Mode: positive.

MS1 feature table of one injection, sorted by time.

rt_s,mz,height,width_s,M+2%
1064,497.482,2.2e1,10,-
1064,145.983,1.6e1,4,-
1065,734.781,6.8e1,10,-
1065,647.620,6.3e1,7,-
1065,692.683,6.1e1,3,-
1065,659.627,5.4e1,7,-
1065,508.487,5.3e1,8,-
1065,535.486,4.0e1,5,-
1065,685.446,3.7e1,5,-
1065,527.545,2.4e1,3,-
1065,738.684,2.3e1,3,-
1065,796.784,1.9e1,3,-
1065,595.586,6.8e1,12,-
1065,534.491,6.5e1,9,-
1065,537.511,6.0e1,6,-
1065,549.509,5.9e1,4,-
1065,649.639,5.7e1,10,-
1065,583.588,5.5e1,5,-
1065,615.554,5.3e1,3,-
1065,494.465,4.8e1,8,-
1065,573.514,4.7e1,4,-
1065,532.477,4.6e1,6,-
1065,605.896,4.4e1,5,-
1065,625.523,4.1e1,4,-
1065,105.955,3.1e1,7,-
1065,531.462,3.1e1,6,-
1066,563.535,6.4e1,5,-
1066,614.561,5.8e1,4,-
1066,570.595,5.5e1,6,-
1066,559.489,3.8e1,10,-
1066,504.458,3.1e1,5,-
1066,746.749,2.6e1,6,-
1066,543.461,2.5e1,4,-
1066,631.593,6.0e1,4,-
1066,663.656,5.8e1,4,-
1066,656.608,5.7e1,4,-
1066,520.485,5.4e1,7,-
1066,700.666,4.9e1,3,-
1066,558.497,4.7e1,5,-
1066,643.599,4.4e1,4,-
1066,689.647,4.4e1,4,-
1066,613.538,4.4e1,5,-
1066,671.612,3.9e1,3,-
1066,556.575,3.4e1,5,-
1066,470.465,1.7e1,4,-
1067,115.087,7.3e1,9,-
1067,547.493,5.1e1,5,-
1067,338.342,2.8e1,4,-
1067,712.665,3.0e1,3,-
1067,694.489,2.4e1,3,-
1069,445.794,6.8e1,4,-
1069,655.635,3.4e1,5,-
1069,417.811,5.6e1,3,-
1069,104.506,4.6e1,2,-
1070,341.900,5.1e1,3,-
1070,284.910,5.0e1,4,-
1070,108.963,3.8e1,3,-
1070,158.001,3.5e1,4,-
1070,165.985,7.1e1,5,-
1070,126.966,6.4e1,4,-
1070,420.785,5.8e1,7,-
1071,163.994,3.1e1,5,-
1071,479.716,2.0e1,4,-
1071,325.823,1.7e1,4,-
1072,246.867,5.1e1,2,-
1072,213.888,7.3e1,6,-
1073,274.860,5.6e1,3,-
1073,254.916,5.1e1,3,-
1073,282.909,7.4e1,6,-
1074,293.859,6.5e1,2,-
1074,292.865,2.2e1,5,-
1074,110.520,4.8e1,13,-
1074,493.708,1.9e1,4,-
1075,117.936,3.1e1,10,-
1075,512.807,2.3e1,4,-
1075,127.456,2.2e1,10,-
1075,297.888,1.8e1,4,-
1075,148.471,1.7e1,10,-
1075,318.785,1.5e1,4,-
1076,171.994,7.3e1,15,-
1076,408.786,7.1e1,4,-
1076,453.775,4.4e1,5,-
1076,109.020,2.3e1,11,-
1076,144.983,5.2e1,10,-
1077,145.980,1.9e1,9,-
1077,232.944,1.6e1,3,-
1077,210.924,5.8e1,5,-
1077,146.981,3.2e1,5,-
1077,539.711,1.3e1,8,-
1078,134.474,1.9e1,3,-
1078,131.974,2.3e1,4,-
1078,332.883,1.9e1,7,-
1078,206.432,1.6e1,10,-
1078,494.724,1.5e1,4,-
1078,206.934,1.5e1,5,-
1079,386.829,5.9e1,3,-
1079,576.670,1.8e1,7,-
1079,185.961,6.7e1,10,-
1079,125.467,3.0e1,9,-
1079,249.387,2.9e1,4,-
